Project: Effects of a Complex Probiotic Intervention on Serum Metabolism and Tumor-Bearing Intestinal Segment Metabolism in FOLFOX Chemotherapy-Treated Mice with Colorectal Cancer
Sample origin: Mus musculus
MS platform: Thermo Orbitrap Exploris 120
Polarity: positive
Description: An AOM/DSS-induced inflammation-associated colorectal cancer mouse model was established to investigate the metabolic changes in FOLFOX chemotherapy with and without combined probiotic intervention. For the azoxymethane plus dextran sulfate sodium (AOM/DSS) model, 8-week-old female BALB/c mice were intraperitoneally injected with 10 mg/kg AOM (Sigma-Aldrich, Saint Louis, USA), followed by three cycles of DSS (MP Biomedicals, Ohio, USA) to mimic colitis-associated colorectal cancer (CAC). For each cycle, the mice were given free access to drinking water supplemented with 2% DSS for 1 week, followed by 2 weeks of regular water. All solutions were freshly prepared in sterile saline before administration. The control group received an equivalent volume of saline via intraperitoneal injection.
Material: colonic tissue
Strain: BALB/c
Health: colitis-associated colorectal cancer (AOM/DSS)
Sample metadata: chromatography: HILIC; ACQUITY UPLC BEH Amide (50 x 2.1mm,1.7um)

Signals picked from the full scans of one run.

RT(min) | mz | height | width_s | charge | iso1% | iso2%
1.37 | 538.280 | 7.1e5 | 5 | 1 | 30 | -
1.37 | 561.357 | 6.4e5 | 5 | 1 | 34 | -
1.37 | 674.319 | 5.9e5 | 4 | 1 | 36 | -
1.37 | 752.558 | 5.6e5 | 17 | - | - | -
1.37 | 170.092 | 5.3e5 | 20 | - | - | -
1.37 | 498.288 | 5.3e5 | 4 | 1 | 28 | -
1.37 | 352.165 | 4.6e5 | 5 | - | - | -
1.37 | 409.198 | 4.2e5 | 10 | - | - | -
1.37 | 804.551 | 3.6e5 | 15 | 1 | 55 | -
1.37 | 576.237 | 3.0e5 | 4 | - | - | -
1.38 | 258.145 | 2.4e6 | 10 | 1 | 13 | -
1.38 | 456.405 | 2.3e6 | 9 | 1 | 32 | 6
1.38 | 476.373 | 1.3e6 | 9 | 1 | 32 | -
1.38 | 128.143 | 5.8e5 | 7 | - | - | -
1.38 | 472.342 | 5.2e5 | 10 | - | - | -
1.38 | 478.389 | 4.5e5 | 9 | 1 | 37 | -
1.38 | 302.088 | 4.0e5 | 21 | - | - | -
1.38 | 416.300 | 3.2e5 | 7 | - | - | -
1.39 | 531.311 | 4.8e5 | 5 | 1 | 37 | -
1.39 | 330.111 | 3.6e5 | 4 | - | - | -
1.39 | 174.055 | 2.6e5 | 4 | - | - | -
1.39 | 248.149 | 2.4e5 | 10 | - | - | -
1.40 | 362.120 | 9.3e5 | 5 | 1 | 16 | -
1.40 | 162.058 | 2.9e5 | 5 | - | - | -
1.40 | 227.139 | 2.3e5 | 7 | - | - | -
1.41 | 248.064 | 6.6e5 | 7 | - | - | -
1.41 | 280.127 | 4.8e5 | 10 | - | - | -
1.41 | 172.133 | 2.9e5 | 5 | - | - | -
1.41 | 137.087 | 2.8e5 | 6 | - | - | -
1.41 | 848.556 | 2.7e5 | 15 | - | - | -
1.41 | 120.056 | 2.4e5 | 19 | - | - | -
1.42 | 291.049 | 1.5e6 | 7 | 1 | 11 | 7
1.42 | 269.095 | 9.6e5 | 9 | 1 | 13 | -
1.42 | 264.038 | 7.6e5 | 7 | - | - | -
1.42 | 275.075 | 7.2e5 | 7 | - | - | -
1.42 | 296.100 | 6.9e5 | 11 | - | - | -
1.42 | 87.055 | 4.6e5 | 26 | - | - | -
1.42 | 90.091 | 3.5e5 | 28 | - | - | -
1.42 | 253.093 | 3.2e5 | 6 | - | - | -
1.42 | 208.071 | 2.8e5 | 6 | - | - | -
1.43 | 257.124 | 7.4e5 | 8 | - | - | -
1.43 | 140.118 | 4.9e5 | 27 | - | - | -
1.43 | 442.389 | 4.3e5 | 12 | - | - | -
1.43 | 438.358 | 2.6e5 | 13 | 1 | 36 | -
1.43 | 403.291 | 2.5e5 | 4 | - | - | -
1.43 | 231.058 | 2.4e5 | 28 | - | - | -
1.44 | 334.100 | 7.1e5 | 3 | - | - | -
1.44 | 99.055 | 4.4e5 | 27 | - | - | -
1.45 | 190.050 | 5.3e5 | 5 | - | - | -
1.45 | 289.150 | 4.7e5 | 5 | - | - | -
1.45 | 96.922 | 4.2e5 | 13 | - | - | -
1.45 | 156.040 | 3.3e5 | 4 | - | - | -
1.45 | 113.046 | 3.1e5 | 18 | - | - | -
1.45 | 269.009 | 3.0e5 | 5 | - | - | -
1.45 | 327.107 | 2.8e5 | 11 | - | - | -
1.45 | 290.991 | 2.5e5 | 5 | - | - | -
1.46 | 452.373 | 2.7e6 | 11 | 1 | 27 | -
1.46 | 264.053 | 6.9e5 | 5 | - | - | -
1.46 | 369.117 | 6.4e5 | 7 | - | - | -
1.46 | 306.965 | 4.6e5 | 5 | - | - | -
1.46 | 353.143 | 4.5e5 | 7 | - | - | -
1.46 | 331.161 | 4.0e5 | 7 | - | - | -
1.46 | 165.065 | 3.8e5 | 34 | - | - | -
1.46 | 381.224 | 3.3e5 | 5 | - | - | -
1.46 | 365.134 | 3.0e5 | 9 | - | - | -
1.46 | 792.551 | 2.6e5 | 19 | - | - | -
1.46 | 80.948 | 2.5e5 | 19 | - | - | -
1.48 | 450.359 | 1.7e6 | 12 | 1 | 33 | -
1.48 | 74.060 | 4.3e5 | 27 | - | - | -
1.48 | 494.361 | 4.3e5 | 6 | - | - | -
1.48 | 325.148 | 2.8e5 | 6 | - | - | -
1.48 | 781.554 | 2.6e5 | 18 | - | - | -
1.49 | 166.072 | 2.9e6 | 6 | 1 | 6 | -
1.49 | 341.122 | 4.8e5 | 5 | - | - | -
1.49 | 392.217 | 3.4e5 | 6 | - | - | -
1.49 | 303.166 | 3.2e5 | 5 | - | - | -
1.49 | 361.285 | 3.2e5 | 4 | - | - | -
1.49 | 112.896 | 2.9e5 | 17 | - | - | -
1.49 | 622.408 | 2.7e5 | 23 | - | - | -
1.49 | 772.524 | 2.4e5 | 18 | - | - | -
1.50 | 796.525 | 2.9e5 | 17 | 1 | 55 | -
1.51 | 412.342 | 7.8e5 | 11 | - | - | -
1.52 | 164.057 | 6.8e5 | 7 | - | - | -
1.52 | 538.350 | 4.3e5 | 11 | 1 | 30 | -
1.53 | 414.357 | 2.6e6 | 10 | 1 | 26 | -
1.53 | 126.066 | 6.3e5 | 7 | - | - | -
1.53 | 271.092 | 6.3e5 | 6 | - | - | -
1.53 | 468.345 | 4.2e5 | 7 | - | - | -
1.53 | 400.296 | 2.7e5 | 9 | - | - | -
1.54 | 171.028 | 2.9e6 | 5 | - | - | -
1.54 | 265.154 | 2.6e6 | 5 | 1 | 17 | -
1.54 | 90.066 | 1.2e6 | 5 | - | - | -
1.54 | 421.247 | 8.4e5 | 5 | 1 | 22 | -
1.54 | 376.189 | 5.7e5 | 6 | - | - | -
1.54 | 446.325 | 4.3e5 | 9 | 1 | 29 | -
1.54 | 188.077 | 3.0e5 | 4 | - | - | -
1.54 | 594.376 | 2.7e5 | 13 | 1 | 41 | -
1.55 | 608.392 | 2.7e5 | 16 | - | - | -
1.56 | 83.060 | 2.4e6 | 29 | - | - | -
1.56 | 185.963 | 4.7e5 | 4 | - | - | -
1.56 | 201.937 | 4.4e5 | 5 | - | - | -
1.56 | 143.995 | 4.4e5 | 5 | - | - | -
1.56 | 123.988 | 4.2e5 | 5 | - | - | -
1.56 | 113.071 | 4.0e5 | 27 | - | - | -
1.56 | 235.111 | 3.1e5 | 5 | - | - | -
1.56 | 217.911 | 2.8e5 | 4 | - | - | -
1.56 | 478.330 | 2.7e5 | 9 | - | - | -
1.56 | 216.097 | 2.3e5 | 5 | - | - | -
1.58 | 263.142 | 2.4e6 | 8 | 1 | 12 | -
1.58 | 336.101 | 9.5e5 | 4 | 1 | 25 | -
1.58 | 318.181 | 6.7e5 | 6 | 1 | 20 | -
1.58 | 422.326 | 6.3e5 | 9 | 1 | 30 | -
1.58 | 805.620 | 3.6e5 | 13 | - | - | -
1.58 | 186.112 | 3.0e5 | 10 | - | - | -
1.58 | 196.083 | 2.7e5 | 5 | - | - | -
1.59 | 807.636 | 8.0e5 | 10 | 1 | 51 | -
1.59 | 128.082 | 2.8e5 | 33 | - | - | -
1.60 | 225.090 | 1.8e6 | 4 | - | - | -
1.60 | 182.048 | 5.6e5 | 4 | - | - | -
1.60 | 90.410 | 4.1e5 | 8 | - | - | -
1.60 | 244.129 | 2.7e5 | 9 | - | - | -
1.60 | 174.091 | 2.3e5 | 3 | - | - | -
1.61 | 191.118 | 1.4e6 | 4 | 1 | 13 | -
1.61 | 312.130 | 1.4e6 | 6 | 1 | 13 | -
1.61 | 835.664 | 1.1e6 | 9 | 1 | 46 | 18
1.61 | 851.638 | 8.6e5 | 7 | 1 | 41 | 17
1.61 | 136.062 | 8.1e5 | 27 | - | - | -
1.61 | 163.050 | 6.3e5 | 27 | - | - | -
1.61 | 452.314 | 4.2e5 | 8 | - | - | -
1.61 | 384.310 | 3.4e5 | 9 | - | - | -
1.61 | 219.076 | 2.6e5 | 11 | - | - | -
1.61 | 244.190 | 2.6e5 | 5 | - | - | -
1.61 | 107.967 | 2.5e5 | 13 | - | - | -
1.62 | 833.650 | 1.5e6 | 9 | 1 | 57 | -
1.62 | 590.454 | 1.1e6 | 7 | 1 | 36 | 14
1.62 | 849.624 | 1.1e6 | 8 | 1 | 53 | -
1.62 | 464.386 | 9.5e5 | 6 | 1 | 25 | -
1.62 | 799.668 | 8.8e5 | 8 | 1 | 53 | 18
1.62 | 90.186 | 8.2e5 | 7 | - | - | -
1.62 | 166.051 | 5.4e5 | 25 | - | - | -
1.62 | 154.097 | 4.7e5 | 6 | - | - | -
1.62 | 180.088 | 4.4e5 | 5 | - | - | -
1.62 | 797.654 | 3.9e5 | 6 | 1 | 55 | -
1.62 | 90.297 | 3.8e5 | 7 | - | - | -
1.62 | 831.634 | 3.7e5 | 7 | 1 | 60 | -
1.62 | 168.025 | 3.0e5 | 17 | - | - | -
1.62 | 232.118 | 2.8e5 | 11 | - | - | -
1.62 | 744.552 | 2.7e5 | 21 | - | - | -
1.62 | 162.076 | 2.6e5 | 7 | - | - | -
1.62 | 408.214 | 2.6e5 | 5 | - | - | -
1.62 | 394.295 | 2.6e5 | 7 | - | - | -
1.62 | 847.608 | 2.6e5 | 8 | - | - | -
1.62 | 173.107 | 2.3e5 | 6 | - | - | -
1.63 | 386.326 | 2.6e6 | 7 | 1 | 24 | -
1.63 | 380.185 | 7.3e5 | 5 | - | - | -
1.63 | 396.311 | 6.2e5 | 8 | 1 | 23 | -
1.63 | 781.622 | 5.1e5 | 7 | 1 | 55 | -
1.63 | 227.114 | 4.9e5 | 7 | - | - | -
1.63 | 293.059 | 4.7e5 | 17 | - | - | -
1.63 | 302.063 | 3.8e5 | 8 | - | - | -
1.63 | 184.003 | 3.5e5 | 19 | - | - | -
1.63 | 823.607 | 2.7e5 | 6 | - | - | -
1.63 | 275.135 | 2.4e5 | 5 | - | - | -
1.64 | 118.032 | 9.9e5 | 19 | - | - | -
1.64 | 335.127 | 9.3e5 | 5 | - | - | -
1.64 | 381.311 | 6.9e5 | 4 | - | - | -
1.64 | 564.439 | 6.6e5 | 8 | 1 | 35 | -
1.64 | 286.089 | 4.7e5 | 9 | - | - | -
1.64 | 821.591 | 2.6e5 | 9 | 1 | 49 | -
1.65 | 124.024 | 7.1e5 | 29 | - | - | -
1.65 | 779.605 | 4.5e5 | 7 | 1 | 60 | -
1.65 | 588.438 | 4.3e5 | 5 | - | - | -
1.65 | 303.170 | 4.1e5 | 7 | - | - | -
1.65 | 576.438 | 4.1e5 | 6 | 1 | 38 | -
1.65 | 281.098 | 3.9e5 | 6 | - | - | -
1.65 | 337.237 | 3.2e5 | 10 | - | - | -
1.65 | 358.295 | 3.0e5 | 10 | - | - | -
1.65 | 795.575 | 2.9e5 | 7 | 1 | 73 | -
1.65 | 771.640 | 2.4e5 | 6 | - | - | -
1.65 | 247.074 | 2.3e5 | 5 | - | - | -
1.65 | 391.176 | 2.3e5 | 3 | - | - | -
1.66 | 298.114 | 2.7e6 | 5 | 1 | 10 | -
1.66 | 562.422 | 2.3e6 | 6 | 1 | 34 | -
1.66 | 166.072 | 1.6e6 | 5 | - | - | -
1.66 | 158.012 | 5.6e5 | 27 | - | - | -
1.66 | 102.091 | 5.1e5 | 7 | - | - | -
1.66 | 755.607 | 3.9e5 | 7 | 1 | 48 | -
1.66 | 130.159 | 3.5e5 | 54 | - | - | -
1.66 | 70.065 | 3.3e5 | 25 | - | - | -
1.66 | 416.300 | 2.9e5 | 7 | - | - | -
1.66 | 100.039 | 2.8e5 | 24 | - | - | -
1.66 | 84.181 | 2.6e5 | 5 | - | - | -
1.66 | 336.070 | 2.5e5 | 5 | - | - | -
1.66 | 418.316 | 2.4e5 | 6 | - | - | -
1.67 | 140.002 | 2.7e6 | 26 | - | - | -
1.67 | 108.055 | 1.6e6 | 31 | - | - | -
1.67 | 370.295 | 1.3e6 | 6 | 1 | 24 | -
1.67 | 751.573 | 8.9e5 | 7 | 1 | 58 | -
1.67 | 767.545 | 8.4e5 | 7 | - | - | -
1.67 | 769.560 | 8.3e5 | 7 | 1 | 41 | 19
